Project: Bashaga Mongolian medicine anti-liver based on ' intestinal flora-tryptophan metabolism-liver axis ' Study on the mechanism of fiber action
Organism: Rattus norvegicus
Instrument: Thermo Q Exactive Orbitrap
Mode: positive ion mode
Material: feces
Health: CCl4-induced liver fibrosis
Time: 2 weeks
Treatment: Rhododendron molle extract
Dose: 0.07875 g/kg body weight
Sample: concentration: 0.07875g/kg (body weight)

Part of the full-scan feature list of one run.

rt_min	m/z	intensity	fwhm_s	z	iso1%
4.43	214.2530	9.1e5	9	-	-
4.43	333.2636	8.9e5	9	-	-
4.43	315.2531	8.6e5	15	-	-
4.43	472.3488	8.4e5	13	-	-
4.43	245.1537	6.8e5	11	-	-
4.43	433.3318	6.0e5	24	-	-
4.43	429.3687	5.3e5	11	-	-
4.43	361.2374	5.1e5	21	-	-
4.43	504.2405	4.9e5	15	-	-
4.43	384.2593	4.6e5	11	-	-
4.43	302.2689	4.6e5	9	-	-
4.43	503.2992	4.5e5	41	-	-
4.43	261.2213	3.9e5	9	-	-
4.43	238.1352	3.8e5	15	-	-
4.43	417.2254	3.7e5	52	-	-
4.43	213.1638	3.7e5	26	-	-
4.43	561.3400	3.2e5	58	-	-
4.43	428.3245	2.7e5	11	-	-
4.43	343.2269	2.4e5	95	-	-
4.43	199.9880	2.3e5	73	-	-
4.43	181.0859	1.9e5	13	-	-
4.43	117.0703	1.8e5	22	-	-
4.47	246.0584	8.0e5	9	-	-
4.47	611.3434	7.5e5	9	-	-
4.47	384.3948	7.0e5	9	-	-
4.47	475.3057	6.9e5	30	-	-
4.47	321.2425	6.6e5	62	-	-
4.47	457.2954	6.6e5	69	-	-
4.47	417.3364	5.8e5	60	-	-
4.47	424.3292	4.4e5	9	-	-
4.47	171.0346	3.0e5	99	-	-
4.47	405.3154	2.8e5	9	-	-
4.47	435.3258	2.5e5	15	-	-
4.47	515.2982	2.4e5	19	-	-
4.47	549.3406	2.3e5	37	-	-
4.47	401.2323	2.2e5	9	-	-
4.47	548.3636	2.1e5	22	-	-
4.51	150.0915	1.4e6	9	-	-
4.51	277.2163	1.2e6	62	-	-
4.51	379.2470	4.0e5	28	-	-
4.51	417.3000	2.4e5	37	-	-
4.51	471.2745	2.1e5	24	-	-
4.51	102.5329	1.8e5	19	-	-
4.54	353.2307	1.3e6	15	-	-
4.54	447.2722	9.7e5	13	-	-
4.54	347.3059	5.5e5	11	-	-
4.54	488.3089	4.2e5	26	-	-
4.54	162.9845	3.2e5	123	-	-
4.54	130.9666	2.6e5	69	-	-
4.54	153.0111	2.1e5	80	-	-
4.54	116.0153	1.8e5	67	-	-
4.58	243.1016	1.9e6	9	-	-
4.58	295.2269	1.5e6	62	-	-
4.58	253.0972	1.4e6	9	-	-
4.58	267.1955	1.4e6	9	-	-
4.58	331.2268	1.0e6	11	-	-
4.58	147.0442	6.5e5	9	-	-
4.58	123.0442	5.5e5	9	-	-
4.58	547.3605	5.4e5	50	-	-
4.58	179.0704	4.5e5	11	-	-
4.58	439.2845	4.1e5	78	-	-
4.58	419.2422	3.6e5	71	-	-
4.58	229.1435	3.2e5	19	-	-
4.58	385.2738	3.0e5	69	-	-
4.58	299.2007	2.7e5	22	-	-
4.58	124.0396	2.0e5	76	-	-
4.58	143.0857	1.8e5	19	-	-
4.61	437.3028	1.6e6	13	1	27
4.61	333.2424	1.6e6	19	1	27
4.61	377.1963	1.5e6	9	-	-
4.61	453.3001	1.3e6	15	1	32
4.61	415.3210	1.1e6	30	1	30
4.61	491.3363	1.1e6	11	1	26
4.61	469.2950	1.0e6	13	-	-
4.61	343.2633	1.0e6	11	-	-
4.61	277.6755	9.3e5	9	-	-
4.61	293.6504	9.1e5	11	-	-
4.61	325.1994	8.8e5	13	-	-
4.61	461.3262	8.4e5	41	1	20
4.61	351.2531	8.1e5	11	-	-
4.61	313.2162	7.2e5	22	-	-
4.61	445.2563	7.0e5	15	-	-
4.61	483.3105	6.5e5	26	-	-
4.61	395.2410	6.4e5	24	-	-
4.61	519.3318	5.9e5	22	-	-
4.61	550.2461	5.8e5	9	-	-
4.61	267.1593	5.6e5	11	-	-
4.61	319.2418	3.9e5	9	-	-
4.61	412.2362	3.7e5	13	-	-
4.61	464.2176	3.2e5	15	-	-
4.61	165.1276	2.8e5	26	-	-
4.61	179.1432	2.4e5	54	-	-
4.61	241.1951	2.3e5	15	-	-
4.61	463.2672	2.0e5	17	-	-
4.61	326.6851	1.9e5	13	-	-
4.65	285.2900	2.5e6	9	1	24
4.65	425.3051	2.1e6	15	1	29
4.65	299.1277	1.9e6	11	-	-
4.65	429.1181	1.8e6	9	-	-
4.65	281.1172	1.1e6	6	-	-
4.65	359.1489	1.1e6	11	-	-
4.65	484.3634	9.3e5	11	-	-
4.65	242.2479	8.8e5	11	-	-
4.65	325.6776	8.1e5	9	2	36
4.65	410.4106	6.4e5	13	-	-
4.65	407.2945	4.9e5	28	-	-
4.65	289.2162	4.4e5	26	-	-
4.65	301.2163	4.3e5	80	-	-
4.65	307.1904	4.1e5	15	-	-
4.65	277.1435	3.9e5	26	-	-
4.65	435.2889	3.1e5	17	-	-
4.65	491.2823	2.6e5	11	-	-
4.65	449.3049	2.6e5	11	-	-
4.65	301.2526	2.5e5	13	-	-
4.65	399.2896	2.5e5	22	-	-
4.65	458.2984	2.3e5	34	-	-
4.65	259.1692	2.0e5	15	-	-
4.68	485.3262	2.3e6	11	1	38
4.68	503.3367	2.2e6	11	1	30
4.68	487.3055	1.5e6	28	-	-
4.68	467.3158	1.4e6	11	1	36
4.68	365.2324	8.8e5	11	-	-
4.68	496.3094	5.5e5	13	-	-
4.68	115.0757	2.8e5	15	-	-
4.68	442.2802	2.6e5	28	-	-
4.68	133.0650	2.6e5	17	-	-
4.68	132.5314	2.1e5	50	-	-
4.72	177.0548	2.0e6	9	-	-
4.72	403.3533	1.6e6	9	-	-
4.72	114.0917	1.4e6	73	-	-
4.72	411.3260	1.3e6	17	1	32
4.72	505.3160	1.2e6	13	1	27
4.72	459.3107	8.6e5	39	-	-
4.72	374.3052	8.6e5	9	-	-
4.72	250.1122	6.8e5	9	-	-
4.72	209.0810	5.7e5	15	-	-
4.72	393.3150	4.5e5	17	-	-
4.72	427.2668	4.3e5	15	-	-
4.72	439.3570	4.1e5	34	-	-
4.72	397.2739	2.1e5	13	-	-
4.76	275.1278	1.8e6	7	-	-
4.76	459.3474	1.4e6	22	-	-
4.76	253.2163	1.1e6	9	-	-
4.76	186.2218	7.6e5	7	-	-
4.76	461.3004	7.3e5	9	-	-
4.76	462.3038	5.6e5	9	-	-
4.76	151.0755	5.0e5	15	-	-
4.76	144.1384	5.0e5	9	-	-
4.76	111.5222	4.7e5	43	-	-
4.76	619.3123	3.9e5	13	-	-
4.76	403.2844	3.1e5	37	-	-
4.76	244.2272	2.1e5	65	-	-
4.76	409.2202	1.9e5	30	-	-
4.79	487.3420	2.1e6	11	1	33
4.79	149.1327	1.9e6	11	-	-
4.79	298.2742	1.5e6	9	-	-
4.79	423.3258	1.5e6	15	1	31
4.79	673.2897	1.3e6	11	1	41
4.79	280.2635	1.3e6	9	-	-
4.79	326.1050	1.2e6	9	-	-
4.79	355.2953	1.2e6	13	-	-
4.79	411.3581	1.1e6	9	-	-
4.79	373.3058	8.0e5	11	-	-
4.79	421.3083	7.0e5	19	1	30
4.79	449.3261	6.9e5	24	-	-
4.79	310.1326	5.8e5	9	-	-
4.79	176.0834	5.5e5	9	-	-
4.79	136.0217	4.8e5	13	-	-
4.79	885.2417	4.3e5	9	-	-
4.79	431.2787	4.2e5	39	-	-
4.79	383.2945	3.4e5	15	-	-
4.79	359.2582	2.3e5	11	-	-
4.79	107.0860	2.3e5	13	-	-
4.79	597.3554	2.3e5	11	-	-
4.79	183.0101	1.9e5	41	-	-
4.83	255.2108	2.5e6	11	-	-
4.83	311.2369	1.5e6	11	-	-
4.83	451.3207	1.4e6	11	-	-
4.83	315.2531	1.2e6	13	1	19
4.83	193.1225	1.2e6	13	-	-
4.83	464.3201	1.2e6	11	-	-
4.83	303.1705	1.0e6	6	-	-
4.83	272.2584	8.8e5	15	-	-
4.83	244.2635	8.7e5	9	-	-
4.83	161.1326	8.4e5	26	-	-
4.83	227.1643	7.7e5	9	-	-
4.83	175.1483	7.0e5	26	-	-
4.83	283.2421	6.5e5	15	-	-
4.83	173.1327	5.6e5	35	-	-
4.83	530.3899	4.8e5	9	-	-
4.83	405.3155	4.2e5	17	-	-
4.83	261.2213	4.2e5	13	-	-
4.83	383.2771	3.8e5	17	-	-
4.83	504.3133	3.7e5	11	-	-
4.83	325.2738	3.6e5	13	-	-
4.83	505.3526	3.6e5	67	-	-
4.83	164.0670	3.3e5	78	-	-
4.83	206.6222	3.1e5	11	-	-
4.83	387.1830	3.1e5	9	-	-
4.83	371.2206	3.0e5	17	-	-
